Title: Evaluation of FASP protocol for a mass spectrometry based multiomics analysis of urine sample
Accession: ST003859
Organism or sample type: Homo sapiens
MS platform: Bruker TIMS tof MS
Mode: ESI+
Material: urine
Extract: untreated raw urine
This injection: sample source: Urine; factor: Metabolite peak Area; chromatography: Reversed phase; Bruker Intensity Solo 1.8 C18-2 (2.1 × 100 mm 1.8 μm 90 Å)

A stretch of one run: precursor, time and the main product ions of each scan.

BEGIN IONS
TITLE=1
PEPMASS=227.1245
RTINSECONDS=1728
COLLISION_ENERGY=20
45.032 999
58.915 147
63.961 147
78.950 147
107.051 147
117.160 147
145.056 147
153.985 147
END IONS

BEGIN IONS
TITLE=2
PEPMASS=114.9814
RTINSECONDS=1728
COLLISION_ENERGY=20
55.934 999
56.943 980
62.696 170
80.576 170
83.170 170
91.171 170
93.178 170
94.551 170
104.203 170
111.168 170
END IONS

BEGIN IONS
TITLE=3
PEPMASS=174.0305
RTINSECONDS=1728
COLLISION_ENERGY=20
40.989 999
49.730 333
58.082 333
58.702 333
79.586 333
93.624 333
109.796 333
123.495 333
145.549 333
161.741 333
164.344 333
171.346 333
END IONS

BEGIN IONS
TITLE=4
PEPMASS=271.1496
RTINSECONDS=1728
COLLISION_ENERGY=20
71.930 579
73.063 999
74.887 180
114.146 180
116.849 180
184.941 719
210.945 440
221.128 180
223.185 180
224.902 180
237.215 679
241.948 679
254.245 539
END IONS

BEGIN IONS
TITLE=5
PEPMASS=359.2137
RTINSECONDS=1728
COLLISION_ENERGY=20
57.069 999
66.941 71
153.912 71
204.067 71
239.970 456
254.907 322
295.964 71
359.210 236
END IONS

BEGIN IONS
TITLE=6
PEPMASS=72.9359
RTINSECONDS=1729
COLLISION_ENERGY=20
41.009 749
43.253 749
55.933 999
65.021 749
END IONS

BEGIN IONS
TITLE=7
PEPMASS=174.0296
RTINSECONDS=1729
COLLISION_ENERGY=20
55.830 999
61.307 999
65.980 999
156.936 999
END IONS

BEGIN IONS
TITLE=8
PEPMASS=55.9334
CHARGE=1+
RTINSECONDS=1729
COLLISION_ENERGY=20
55.936 999
END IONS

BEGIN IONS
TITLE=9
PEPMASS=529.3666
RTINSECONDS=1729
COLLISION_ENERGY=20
45.032 999
61.893 132
133.083 691
149.099 823
173.062 132
191.040 132
247.203 338
255.743 132
267.703 132
284.684 132
287.071 132
294.015 132
333.763 162
336.170 470
383.849 132
403.226 367
418.845 132
523.251 132
END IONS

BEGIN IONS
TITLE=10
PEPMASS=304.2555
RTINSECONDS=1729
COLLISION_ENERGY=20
112.047 272
133.935 272
162.818 272
198.929 999
225.279 272
246.816 272
253.916 272
304.257 908
END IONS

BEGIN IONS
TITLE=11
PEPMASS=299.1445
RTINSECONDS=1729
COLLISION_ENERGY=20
55.016 290
93.910 290
135.119 290
151.189 290
156.971 677
177.989 999
178.131 290
END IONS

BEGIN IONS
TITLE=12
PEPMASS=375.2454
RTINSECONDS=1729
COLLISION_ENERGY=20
44.012 61
59.002 21
128.930 21
172.092 21
198.834 21
208.161 21
236.141 21
242.252 21
261.018 21
269.186 21
270.177 21
280.971 79
305.050 21
318.388 21
341.298 61
375.244 999
END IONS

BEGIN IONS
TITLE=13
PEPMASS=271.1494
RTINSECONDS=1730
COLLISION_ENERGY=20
40.935 999
170.011 999
174.035 999
175.069 999
235.895 999
END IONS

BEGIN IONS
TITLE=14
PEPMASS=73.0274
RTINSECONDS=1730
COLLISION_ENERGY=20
53.099 899
53.120 999
66.120 899
68.251 899
END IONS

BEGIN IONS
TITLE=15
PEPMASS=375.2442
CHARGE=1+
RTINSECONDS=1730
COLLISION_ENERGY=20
121.069 36
183.214 36
225.959 107
232.848 36
238.140 36
248.099 83
283.307 36
302.336 36
304.696 36
313.917 36
319.806 67
341.127 36
375.244 999
END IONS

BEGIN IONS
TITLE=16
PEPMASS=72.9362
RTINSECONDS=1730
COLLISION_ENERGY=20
41.915 999
54.866 999
68.441 999
END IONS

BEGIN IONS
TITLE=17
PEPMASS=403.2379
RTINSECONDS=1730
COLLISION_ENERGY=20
49.059 128
53.063 128
70.094 128
91.006 128
105.091 128
112.897 128
120.013 128
179.910 999
204.998 128
342.915 400
403.240 642
END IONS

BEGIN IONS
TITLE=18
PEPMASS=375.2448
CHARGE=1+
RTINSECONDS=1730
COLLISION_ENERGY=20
70.984 27
148.829 27
163.103 27
170.095 27
180.793 27
206.062 30
240.063 27
278.219 27
291.841 27
299.837 27
302.912 27
316.092 94
368.254 27
375.246 999
END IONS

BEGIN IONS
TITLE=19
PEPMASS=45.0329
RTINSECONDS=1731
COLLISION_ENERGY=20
43.593 999
END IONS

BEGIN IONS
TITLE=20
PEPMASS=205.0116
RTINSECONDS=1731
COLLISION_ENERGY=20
63.998 155
68.878 155
72.936 999
98.087 155
102.122 155
170.159 155
184.953 534
END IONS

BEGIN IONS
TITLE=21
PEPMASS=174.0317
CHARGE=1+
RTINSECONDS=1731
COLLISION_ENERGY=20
43.017 999
65.376 225
117.048 225
128.374 225
140.322 225
END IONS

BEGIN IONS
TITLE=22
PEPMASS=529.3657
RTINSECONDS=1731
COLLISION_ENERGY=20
58.993 117
100.871 117
119.082 999
126.147 117
210.781 117
230.755 117
256.095 117
271.064 117
310.097 117
357.101 117
363.090 117
371.118 117
393.713 117
394.449 117
404.237 428
419.283 117
430.870 117
469.720 726
END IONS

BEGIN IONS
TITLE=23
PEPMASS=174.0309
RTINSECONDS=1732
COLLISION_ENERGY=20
42.956 999
77.923 999
141.995 999
159.081 999
163.147 999
END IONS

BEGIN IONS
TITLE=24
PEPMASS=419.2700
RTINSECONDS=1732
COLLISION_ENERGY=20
61.019 173
100.991 173
116.930 999
135.830 173
161.014 845
165.941 173
178.215 173
208.011 173
216.978 173
252.715 173
275.773 173
284.080 615
295.366 192
297.279 173
319.376 173
330.019 173
353.815 230
377.712 173
END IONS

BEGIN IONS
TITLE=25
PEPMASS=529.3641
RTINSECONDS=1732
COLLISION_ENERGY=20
45.033 999
45.918 138
46.036 784
68.048 538
110.892 138
133.083 630
153.926 138
177.111 492
228.266 138
246.972 138
249.209 138
261.866 138
271.087 138
315.169 369
348.200 138
374.858 138
379.271 138
433.874 538
END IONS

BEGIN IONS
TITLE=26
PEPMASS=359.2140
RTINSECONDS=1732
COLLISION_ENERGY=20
45.033 826
61.040 884
95.907 173
120.078 173
130.948 999
155.047 173
193.809 173
248.887 173
266.819 173
288.260 173
END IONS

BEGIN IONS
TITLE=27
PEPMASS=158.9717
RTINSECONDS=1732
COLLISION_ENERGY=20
43.559 237
45.385 237
55.933 999
60.196 237
91.234 237
93.263 237
137.208 237
END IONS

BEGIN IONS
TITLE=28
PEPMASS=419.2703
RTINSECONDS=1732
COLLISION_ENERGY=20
96.994 75
102.965 75
108.918 75
121.097 75
150.120 75
171.824 75
230.958 75
245.886 75
278.339 75
297.035 75
312.913 275
356.911 75
389.309 75
419.272 999
END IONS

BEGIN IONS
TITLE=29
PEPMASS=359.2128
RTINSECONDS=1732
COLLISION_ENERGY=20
60.940 143
62.058 999
221.884 714
227.948 714
262.228 143
267.276 143
317.332 143
321.334 143
359.212 809
END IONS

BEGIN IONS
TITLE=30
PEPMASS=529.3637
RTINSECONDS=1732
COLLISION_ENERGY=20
54.043 170
57.068 679
72.037 170
88.975 170
187.109 867
195.845 170
213.951 170
218.908 170
243.761 170
295.913 999
312.988 170
317.057 415
335.308 170
348.012 170
369.364 170
441.314 452
485.346 396
495.857 679
END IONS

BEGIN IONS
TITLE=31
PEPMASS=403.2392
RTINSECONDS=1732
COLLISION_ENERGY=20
123.073 219
127.166 219
162.145 219
172.217 219
194.196 219
216.811 219
223.260 219
248.887 999
278.750 390
284.048 219
329.172 755
346.893 219
388.355 219
389.409 219
END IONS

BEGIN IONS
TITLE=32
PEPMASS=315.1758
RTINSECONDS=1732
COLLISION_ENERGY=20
41.915 143
46.945 143
53.998 143
56.963 143
57.069 761
90.029 143
179.068 159
195.910 999
209.005 729
219.000 571
261.945 143
289.285 143
297.119 143
END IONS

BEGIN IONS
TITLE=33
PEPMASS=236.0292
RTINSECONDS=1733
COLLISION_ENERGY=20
117.896 310
155.132 310
175.113 999
213.772 310
215.905 310
END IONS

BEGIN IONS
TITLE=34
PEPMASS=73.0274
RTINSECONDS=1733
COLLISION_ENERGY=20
43.427 999
45.623 999
55.163 999
56.171 999
69.069 999
71.249 999
END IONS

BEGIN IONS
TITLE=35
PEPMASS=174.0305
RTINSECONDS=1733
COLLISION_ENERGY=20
53.020 999
54.409 999
56.887 999
61.316 999
63.381 999
79.406 999
87.525 999
165.078 999
END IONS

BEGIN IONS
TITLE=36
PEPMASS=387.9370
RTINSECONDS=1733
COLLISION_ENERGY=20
64.054 187
94.993 187
138.152 187
162.830 187
162.864 208
165.019 187
219.132 999
244.107 187
247.038 187
254.974 187
318.366 187
327.147 208
379.688 187
END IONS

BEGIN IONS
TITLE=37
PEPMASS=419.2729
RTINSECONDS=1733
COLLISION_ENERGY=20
115.050 433
177.827 100
201.057 100
221.928 100
247.310 111
252.775 100
267.950 100
268.217 100
291.176 100
314.809 100
334.730 100
362.803 100
412.998 100
415.164 100
419.273 999
END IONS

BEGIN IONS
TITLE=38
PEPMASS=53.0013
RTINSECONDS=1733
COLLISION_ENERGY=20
40.958 132
53.001 999
END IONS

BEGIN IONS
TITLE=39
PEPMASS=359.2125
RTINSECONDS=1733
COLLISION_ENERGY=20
61.038 999
100.048 195
132.904 782
143.076 195
165.064 195
199.828 195
201.123 195
293.872 195
330.716 195
340.918 195
359.212 369
END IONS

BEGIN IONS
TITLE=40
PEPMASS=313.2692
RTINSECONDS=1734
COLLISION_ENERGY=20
45.966 899
133.028 899
151.998 999
174.809 899
197.017 899
217.761 899
262.808 899
263.114 899
274.030 899
305.151 899
END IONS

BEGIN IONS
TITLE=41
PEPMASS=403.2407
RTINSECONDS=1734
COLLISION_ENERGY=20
60.079 999
178.232 999
234.769 999
254.262 999
285.056 999
310.895 999
359.863 999
380.346 999
390.029 999
END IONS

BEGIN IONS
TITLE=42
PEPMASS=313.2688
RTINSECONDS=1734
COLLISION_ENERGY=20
42.978 170
71.085 961
74.039 999
127.166 170
149.097 170
151.854 170
168.994 170
176.966 679
178.883 170
193.938 754
237.888 170
244.763 170
248.238 170
259.289 170
263.803 170
265.322 170
271.750 170
276.920 170
END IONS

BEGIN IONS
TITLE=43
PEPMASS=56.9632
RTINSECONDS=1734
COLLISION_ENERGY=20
42.530 195
49.569 195
54.936 999
END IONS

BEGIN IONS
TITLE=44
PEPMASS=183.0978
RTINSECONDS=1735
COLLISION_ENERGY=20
65.037 999
104.885 290
147.975 290
157.837 290
171.165 290
END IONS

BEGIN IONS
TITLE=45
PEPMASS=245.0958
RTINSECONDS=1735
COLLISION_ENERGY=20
40.168 166
43.054 999
46.804 166
47.426 166
51.700 166
83.940 166
88.366 166
88.460 166
95.225 166
105.555 166
109.549 166
128.901 166
131.327 647
137.757 166
139.058 166
139.758 814
142.235 166
147.973 166
END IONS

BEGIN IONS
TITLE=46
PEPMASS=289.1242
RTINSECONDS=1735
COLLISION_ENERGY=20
122.015 300
130.032 300
171.046 799
229.217 999
231.067 300
231.192 300
248.986 300
275.155 300
281.925 300
284.244 300
END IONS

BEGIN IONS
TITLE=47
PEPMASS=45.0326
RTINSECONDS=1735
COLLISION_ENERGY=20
40.239 999
END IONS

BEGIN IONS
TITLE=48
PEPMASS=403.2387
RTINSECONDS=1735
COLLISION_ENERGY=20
62.059 743
107.108 105
195.163 105
195.814 105
212.849 105
215.185 105
232.254 105
260.850 105
275.160 105
359.881 105
364.817 105
389.427 105
403.237 999
END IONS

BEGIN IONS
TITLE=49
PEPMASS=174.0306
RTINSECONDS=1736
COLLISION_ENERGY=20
44.992 999
61.028 138
85.880 138
88.992 338
152.984 138
END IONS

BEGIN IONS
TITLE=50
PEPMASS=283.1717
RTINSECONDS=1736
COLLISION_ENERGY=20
45.036 650
49.979 159
50.559 143
57.069 444
79.227 143
89.058 824
103.998 143
122.224 143
126.147 143
141.755 143
142.516 143
152.914 143
156.912 143
160.098 143
161.959 999
166.980 143
195.133 761
195.462 143
END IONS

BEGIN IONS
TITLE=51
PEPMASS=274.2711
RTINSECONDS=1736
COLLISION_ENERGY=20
43.017 999
114.982 343
121.000 140
134.005 140
149.820 140
158.198 140
181.953 140
230.246 593
239.987 140
274.269 952
END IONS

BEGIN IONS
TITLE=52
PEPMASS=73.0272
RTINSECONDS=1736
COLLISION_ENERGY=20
46.660 237
49.872 237
55.933 999
57.734 237
END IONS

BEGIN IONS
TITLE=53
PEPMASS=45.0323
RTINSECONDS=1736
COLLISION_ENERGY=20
40.623 999
42.438 999
END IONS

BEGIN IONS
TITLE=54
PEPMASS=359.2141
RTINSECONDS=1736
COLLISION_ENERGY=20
55.935 779
72.002 219
93.956 219
102.954 999
112.950 219
132.128 219
143.185 219
162.973 609
166.931 439
206.822 731
217.108 219
243.885 317
284.083 219
301.209 828
322.818 219
328.063 219
341.316 658
END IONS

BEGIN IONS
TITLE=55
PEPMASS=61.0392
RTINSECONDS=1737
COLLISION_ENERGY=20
49.733 999
54.337 999
END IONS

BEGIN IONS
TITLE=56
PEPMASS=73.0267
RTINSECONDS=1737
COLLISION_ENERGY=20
41.703 74
44.418 74
44.628 74
55.934 999
64.917 74
65.783 74
68.805 74
70.696 74
END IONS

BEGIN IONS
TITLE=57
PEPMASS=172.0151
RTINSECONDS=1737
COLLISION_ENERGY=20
41.194 999
41.777 999
55.415 999
70.400 999
79.709 999
85.200 999
95.969 999
105.194 999
108.295 999
115.095 999
140.724 999
164.467 999
END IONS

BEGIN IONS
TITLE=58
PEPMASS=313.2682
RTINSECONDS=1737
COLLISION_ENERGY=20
41.037 999
56.963 444
63.091 166
109.100 666
121.913 166
140.918 166
143.015 166
167.875 166
169.879 611
194.111 166
252.101 166
268.851 166
276.099 166
305.223 166
END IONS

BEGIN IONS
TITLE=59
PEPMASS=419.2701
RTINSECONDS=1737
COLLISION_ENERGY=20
61.006 84
74.901 84
79.017 84
115.865 84
150.078 84
155.012 84
189.849 84
231.230 84
279.263 84
298.342 84
312.291 280
320.163 84
331.059 84
375.753 84
393.707 84
404.154 84
419.269 999
END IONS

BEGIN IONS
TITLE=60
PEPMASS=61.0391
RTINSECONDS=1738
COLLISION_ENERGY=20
42.701 899
43.427 899
52.974 999
END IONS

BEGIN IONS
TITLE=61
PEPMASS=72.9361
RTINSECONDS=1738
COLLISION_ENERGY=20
40.463 999
47.251 999
50.753 999
54.969 999
58.369 999
58.492 999
60.639 999
64.069 999
END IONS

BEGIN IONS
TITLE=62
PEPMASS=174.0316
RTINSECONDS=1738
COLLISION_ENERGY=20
47.599 999
51.586 999
52.144 999
71.448 999
73.557 999
80.937 999
82.346 999
88.056 999
96.855 999
97.648 999
105.255 999
106.757 999
117.284 999
138.466 999
142.655 999
150.236 999
END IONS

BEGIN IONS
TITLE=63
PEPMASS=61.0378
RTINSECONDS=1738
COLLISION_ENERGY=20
42.725 243
43.984 999
46.933 243
46.945 243
END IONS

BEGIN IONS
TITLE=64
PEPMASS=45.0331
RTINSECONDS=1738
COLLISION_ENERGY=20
41.726 999
END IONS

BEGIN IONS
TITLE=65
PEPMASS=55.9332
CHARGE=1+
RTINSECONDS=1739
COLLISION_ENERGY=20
42.097 94
42.964 94
44.291 94
44.754 94
49.129 94
55.934 999
END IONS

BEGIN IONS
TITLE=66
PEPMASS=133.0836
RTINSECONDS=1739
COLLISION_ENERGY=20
48.392 999
55.195 999
62.732 999
112.486 999
END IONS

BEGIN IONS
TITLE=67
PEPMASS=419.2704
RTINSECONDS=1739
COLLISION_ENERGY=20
42.005 187
66.051 187
131.989 187
224.978 187
262.299 187
288.206 187
308.977 999
319.087 395
372.834 187
376.046 187
386.412 187
409.251 187
END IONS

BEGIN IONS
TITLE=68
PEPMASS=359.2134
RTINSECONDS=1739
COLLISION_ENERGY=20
60.011 90
64.997 90
85.003 90
115.008 90
143.130 90
149.816 90
187.894 90
207.961 90
324.048 90
359.211 999
END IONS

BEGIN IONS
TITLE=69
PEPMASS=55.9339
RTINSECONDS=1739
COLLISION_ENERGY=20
47.115 257
52.310 257
55.933 999
END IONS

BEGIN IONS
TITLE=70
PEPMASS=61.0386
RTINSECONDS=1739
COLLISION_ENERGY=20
43.561 145
43.983 999
51.417 145
END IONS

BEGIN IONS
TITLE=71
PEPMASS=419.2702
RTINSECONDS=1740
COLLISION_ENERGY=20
96.015 230
97.934 230
209.105 230
219.188 230
229.784 230
245.019 230
259.998 230
286.785 999
321.966 230
324.956 230
335.944 230
379.369 230
415.872 230
419.270 589
END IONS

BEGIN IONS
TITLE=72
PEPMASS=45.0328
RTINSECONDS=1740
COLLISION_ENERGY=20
44.050 999
END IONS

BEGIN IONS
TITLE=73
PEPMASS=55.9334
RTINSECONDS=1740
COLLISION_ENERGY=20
44.144 272
45.260 272
49.742 272
53.284 272
53.377 272
55.933 999
END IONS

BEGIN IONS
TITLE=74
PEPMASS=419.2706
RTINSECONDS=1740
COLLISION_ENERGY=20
71.016 136
74.008 136
134.019 136
138.986 136
141.935 136
167.826 136
171.993 136
233.854 303
236.053 272
250.955 394
261.216 651
315.806 182
333.222 500
359.216 394
359.866 590
359.955 696
401.766 303
419.276 999
END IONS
